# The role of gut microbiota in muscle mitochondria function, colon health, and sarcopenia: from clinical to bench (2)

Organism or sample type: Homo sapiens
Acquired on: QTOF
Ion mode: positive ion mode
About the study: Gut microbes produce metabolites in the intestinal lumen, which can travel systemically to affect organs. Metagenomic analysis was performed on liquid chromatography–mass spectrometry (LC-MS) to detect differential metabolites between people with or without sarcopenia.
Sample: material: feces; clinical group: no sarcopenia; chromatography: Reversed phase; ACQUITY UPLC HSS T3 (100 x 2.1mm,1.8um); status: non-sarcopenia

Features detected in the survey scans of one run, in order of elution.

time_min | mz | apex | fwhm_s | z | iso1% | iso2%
0.17 | 130.2 | 2.7e2 | 5 | - | - | -
0.18 | 159.0 | 2.7e2 | 3 | - | - | -
0.19 | 960.0 | 2.6e2 | 3 | - | - | -
0.39 | 960.0 | 2.7e2 | 14 | - | - | -
0.49 | 130.2 | 2.9e2 | 4 | - | - | -
0.69 | 285.9 | 1.6e3 | 1 | - | - | -
0.69 | 112.9 | 1.1e3 | 2 | - | - | -
0.69 | 365.0 | 7.4e2 | 3 | - | - | -
0.69 | 518.9 | 7.2e2 | 1 | - | - | -
0.69 | 114.9 | 7.1e2 | 5 | - | - | -
0.69 | 392.9 | 1.7e3 | 4 | - | - | -
0.69 | 237.9 | 8.5e2 | 2 | - | - | -
0.69 | 556.9 | 7.3e2 | 2 | - | - | -
0.69 | 458.9 | 6.6e2 | 2 | - | - | -
0.69 | 465.0 | 6.4e2 | 3 | - | - | -
0.69 | 716.9 | 6.1e2 | 2 | - | - | -
0.70 | 670.9 | 1.7e3 | 2 | 1 | 23 | -
0.70 | 316.9 | 1.1e3 | 3 | - | - | -
0.70 | 380.9 | 9.5e2 | 3 | - | - | -
0.70 | 218.9 | 7.0e2 | 2 | - | - | -
0.70 | 576.9 | 5.5e2 | 2 | - | - | -
0.70 | 659.0 | 5.4e2 | 2 | - | - | -
0.70 | 414.9 | 4.7e2 | 2 | - | - | -
0.70 | 490.9 | 3.7e2 | 2 | - | - | -
0.70 | 478.9 | 3.4e2 | 2 | - | - | -
0.71 | 430.9 | 1.7e3 | 3 | - | - | -
0.71 | 628.8 | 1.1e3 | 2 | - | - | -
0.71 | 530.8 | 1.1e3 | 2 | - | - | -
0.71 | 672.9 | 8.5e2 | 2 | - | - | -
0.71 | 768.8 | 7.4e2 | 2 | - | - | -
0.71 | 432.9 | 7.2e2 | 2 | - | - | -
0.71 | 561.0 | 6.9e2 | 3 | - | - | -
0.71 | 419.0 | 5.7e2 | 2 | - | - | -
0.71 | 308.9 | 4.1e2 | 2 | - | - | -
0.71 | 84.9 | 4.0e2 | 4 | - | - | -
0.71 | 336.9 | 3.3e2 | 2 | - | - | -
0.72 | 321.0 | 4.8e2 | 2 | - | - | -
0.73 | 146.2 | 1.3e3 | 2 | - | - | -
0.73 | 212.8 | 6.9e2 | 3 | - | - | -
0.74 | 406.0 | 5.6e2 | 2 | - | - | -
0.74 | 261.9 | 7.5e2 | 4 | - | - | -
0.76 | 188.2 | 1.1e3 | 2 | - | - | -
0.78 | 474.9 | 1.3e3 | 3 | - | - | -
0.78 | 416.0 | 1.1e3 | 2 | - | - | -
0.78 | 318.0 | 1.1e3 | 3 | - | - | -
0.78 | 205.1 | 8.8e2 | 5 | - | - | -
0.78 | 572.9 | 7.7e2 | 2 | - | - | -
0.79 | 528.8 | 1.2e3 | 2 | - | - | -
0.79 | 236.9 | 6.7e2 | 2 | - | - | -
0.79 | 430.9 | 4.9e2 | 2 | - | - | -
0.79 | 418.0 | 4.4e2 | 2 | - | - | -
0.79 | 432.0 | 8.1e2 | 2 | - | - | -
0.79 | 125.0 | 6.9e2 | 4 | - | - | -
0.80 | 184.1 | 1.2e3 | 3 | - | - | -
0.80 | 214.1 | 1.1e3 | 3 | - | - | -
0.80 | 194.0 | 7.2e2 | 2 | - | - | -
0.80 | 235.2 | 6.2e2 | 2 | - | - | -
0.80 | 213.1 | 4.3e2 | 2 | - | - | -
0.80 | 268.2 | 3.9e2 | 2 | - | - | -
0.81 | 116.1 | 1.4e3 | 4 | - | - | -
0.81 | 107.1 | 7.2e2 | 2 | - | - | -
0.81 | 265.2 | 6.9e2 | 2 | - | - | -
0.82 | 84.1 | 1.4e3 | 2 | - | - | -
0.82 | 188.2 | 1.4e3 | 2 | - | - | -
0.82 | 124.0 | 1.3e3 | 3 | - | - | -
0.82 | 100.1 | 1.2e3 | 4 | - | - | -
0.82 | 123.1 | 1.2e3 | 3 | - | - | -
0.82 | 213.1 | 1.1e3 | 2 | - | - | -
0.82 | 134.1 | 1.0e3 | 2 | - | - | -
0.82 | 260.1 | 7.7e2 | 3 | - | - | -
0.82 | 230.1 | 6.9e2 | 6 | - | - | -
0.82 | 187.1 | 5.0e2 | 2 | - | - | -
0.82 | 153.1 | 4.3e2 | 2 | - | - | -
0.82 | 224.0 | 3.9e2 | 4 | - | - | -
0.82 | 159.1 | 3.1e2 | 2 | - | - | -
0.83 | 321.2 | 1.3e3 | 2 | - | - | -
0.83 | 282.2 | 1.0e3 | 2 | - | - | -
0.83 | 302.2 | 9.0e2 | 1 | - | - | -
0.83 | 267.1 | 6.9e2 | 2 | - | - | -
0.83 | 135.1 | 4.8e2 | 2 | - | - | -
0.83 | 143.1 | 4.6e2 | 2 | - | - | -
0.83 | 171.1 | 4.6e2 | 2 | - | - | -
0.83 | 363.1 | 4.1e2 | 3 | - | - | -
0.84 | 87.0 | 1.3e3 | 3 | - | - | -
0.84 | 144.1 | 1.2e3 | 3 | - | - | -
0.84 | 78.0 | 1.2e3 | 3 | - | - | -
0.84 | 70.1 | 1.1e3 | 4 | - | - | -
0.84 | 149.1 | 9.7e2 | 3 | - | - | -
0.84 | 283.2 | 9.4e2 | 2 | - | - | -
0.84 | 175.1 | 9.2e2 | 3 | - | - | -
0.84 | 157.1 | 8.8e2 | 2 | - | - | -
0.84 | 276.1 | 7.4e2 | 2 | - | - | -
0.84 | 55.1 | 1.6e3 | 3 | - | - | -
0.84 | 141.1 | 9.8e2 | 2 | - | - | -
0.84 | 246.1 | 9.5e2 | 3 | - | - | -
0.84 | 245.2 | 8.8e2 | 6 | - | - | -
0.84 | 137.1 | 8.6e2 | 3 | - | - | -
0.84 | 227.1 | 8.1e2 | 5 | - | - | -
0.84 | 83.0 | 7.5e2 | 2 | - | - | -
0.84 | 260.1 | 5.3e2 | 3 | - | - | -
0.85 | 186.1 | 1.5e3 | 2 | - | - | -
0.85 | 182.1 | 1.2e3 | 2 | - | - | -
0.85 | 341.2 | 6.5e2 | 2 | - | - | -
0.85 | 174.1 | 4.7e2 | 2 | - | - | -
0.86 | 204.1 | 1.3e3 | 3 | - | - | -
0.88 | 274.1 | 1.4e3 | 2 | - | - | -
0.88 | 203.1 | 6.8e2 | 4 | - | - | -
0.89 | 225.0 | 7.7e2 | 3 | - | - | -
0.89 | 317.0 | 5.5e2 | 4 | - | - | -
0.89 | 401.0 | 1.7e3 | 3 | 1 | 27 | -
0.89 | 83.0 | 1.7e3 | 6 | - | - | -
0.89 | 335.0 | 1.5e3 | 3 | 1 | 27 | -
0.89 | 117.0 | 1.5e3 | 4 | - | - | -
0.89 | 75.0 | 1.4e3 | 7 | - | - | -
0.89 | 83.5 | 1.3e3 | 6 | - | - | -
0.89 | 305.0 | 1.3e3 | 3 | - | - | -
0.89 | 413.0 | 9.9e2 | 3 | - | - | -
0.89 | 323.0 | 8.9e2 | 2 | - | - | -
0.89 | 417.0 | 8.9e2 | 2 | - | - | -
0.89 | 279.0 | 5.1e2 | 3 | - | - | -
0.89 | 339.0 | 4.8e2 | 2 | - | - | -
0.89 | 69.1 | 4.8e2 | 9 | - | - | -
0.90 | 259.0 | 1.7e3 | 6 | - | - | -
0.90 | 82.0 | 1.4e3 | 6 | - | - | -
0.90 | 122.5 | 1.4e3 | 6 | - | - | -
0.90 | 74.5 | 1.2e3 | 5 | - | - | -
0.90 | 200.2 | 1.0e3 | 3 | - | - | -
0.90 | 333.0 | 8.5e2 | 6 | - | - | -
0.90 | 275.0 | 7.4e2 | 4 | - | - | -
0.90 | 85.1 | 7.0e2 | 3 | - | - | -
0.90 | 74.0 | 6.7e2 | 4 | - | - | -
0.90 | 68.1 | 6.2e2 | 6 | - | - | -
0.90 | 103.0 | 5.3e2 | 9 | - | - | -
0.90 | 272.2 | 4.3e2 | 5 | - | - | -
0.90 | 158.1 | 4.2e2 | 7 | - | - | -
0.90 | 130.5 | 4.0e2 | 4 | - | - | -
0.91 | 171.1 | 1.4e3 | 4 | - | - | -
0.91 | 243.0 | 1.3e3 | 5 | - | - | -
0.91 | 285.2 | 9.1e2 | 4 | - | - | -
0.91 | 117.0 | 6.6e2 | 5 | - | - | -
0.91 | 253.1 | 6.5e2 | 10 | - | - | -
0.91 | 185.2 | 5.3e2 | 2 | - | - | -
0.91 | 117.1 | 4.1e2 | 3 | - | - | -
0.92 | 223.1 | 9.8e2 | 3 | - | - | -
0.92 | 195.0 | 8.1e2 | 11 | - | - | -
0.92 | 181.1 | 4.1e2 | 3 | - | - | -
0.92 | 76.0 | 2.9e2 | 4 | - | - | -
0.93 | 185.1 | 8.3e2 | 3 | - | - | -
0.93 | 236.2 | 1.4e3 | 3 | - | - | -
0.93 | 223.2 | 1.1e3 | 3 | - | - | -
0.93 | 116.1 | 5.9e2 | 3 | - | - | -
0.93 | 244.0 | 3.6e2 | 3 | - | - | -
0.93 | 91.5 | 3.3e2 | 7 | - | - | -
0.93 | 277.0 | 2.3e2 | 3 | - | - | -
0.94 | 94.1 | 1.6e3 | 4 | - | - | -
0.94 | 242.0 | 1.2e3 | 6 | - | - | -
0.94 | 243.1 | 1.2e3 | 3 | - | - | -
0.94 | 152.1 | 1.1e3 | 3 | - | - | -
0.94 | 102.1 | 1.0e3 | 4 | - | - | -
0.94 | 352.0 | 7.9e2 | 7 | - | - | -
0.94 | 109.1 | 6.0e2 | 5 | - | - | -
0.94 | 98.5 | 4.9e2 | 7 | - | - | -
0.94 | 215.0 | 3.9e2 | 7 | - | - | -
0.94 | 197.0 | 3.9e2 | 10 | - | - | -
0.95 | 246.2 | 1.7e3 | 4 | - | - | -
0.95 | 176.1 | 1.6e3 | 3 | - | - | -
0.95 | 144.1 | 1.4e3 | 3 | - | - | -
0.95 | 187.1 | 1.1e3 | 3 | - | - | -
0.95 | 169.1 | 9.2e2 | 3 | - | - | -
0.95 | 225.1 | 6.7e2 | 4 | - | - | -
0.95 | 123.1 | 6.3e2 | 4 | - | - | -
0.95 | 182.1 | 3.9e2 | 3 | - | - | -
0.95 | 293.0 | 3.3e2 | 7 | - | - | -
0.95 | 226.1 | 2.9e2 | 4 | - | - | -
0.95 | 231.0 | 2.7e2 | 5 | - | - | -
0.96 | 206.2 | 1.6e3 | 3 | - | - | -
0.96 | 183.1 | 1.2e3 | 3 | - | - | -
0.96 | 126.1 | 1.1e3 | 3 | - | - | -
0.96 | 124.0 | 1.1e3 | 5 | - | - | -
0.96 | 257.1 | 7.5e2 | 2 | - | - | -
0.96 | 219.1 | 4.5e2 | 3 | - | - | -
0.96 | 114.1 | 4.4e2 | 3 | - | - | -
0.96 | 134.1 | 3.9e2 | 2 | - | - | -
0.96 | 137.5 | 3.5e2 | 6 | - | - | -
0.96 | 130.1 | 2.9e2 | 2 | - | - | -
0.97 | 258.0 | 1.6e3 | 6 | - | - | -
0.97 | 66.0 | 7.3e2 | 10 | - | - | -
0.97 | 239.1 | 6.9e2 | 3 | - | - | -
0.97 | 51.0 | 2.8e2 | 4 | - | - | -
0.98 | 130.1 | 1.8e3 | 5 | - | - | -
0.98 | 135.1 | 1.4e3 | 5 | - | - | -
0.98 | 153.1 | 8.7e2 | 8 | - | - | -
0.98 | 125.1 | 6.9e2 | 2 | - | - | -
0.98 | 151.0 | 5.0e2 | 9 | - | - | -
0.98 | 78.0 | 3.1e2 | 5 | - | - | -
0.98 | 254.0 | 3.1e2 | 2 | - | - | -
0.98 | 51.5 | 6.6e2 | 11 | - | - | -
0.98 | 62.0 | 3.6e2 | 7 | - | - | -
0.98 | 138.1 | 3.2e2 | 7 | - | - | -
0.99 | 55.1 | 1.1e3 | 3 | - | - | -
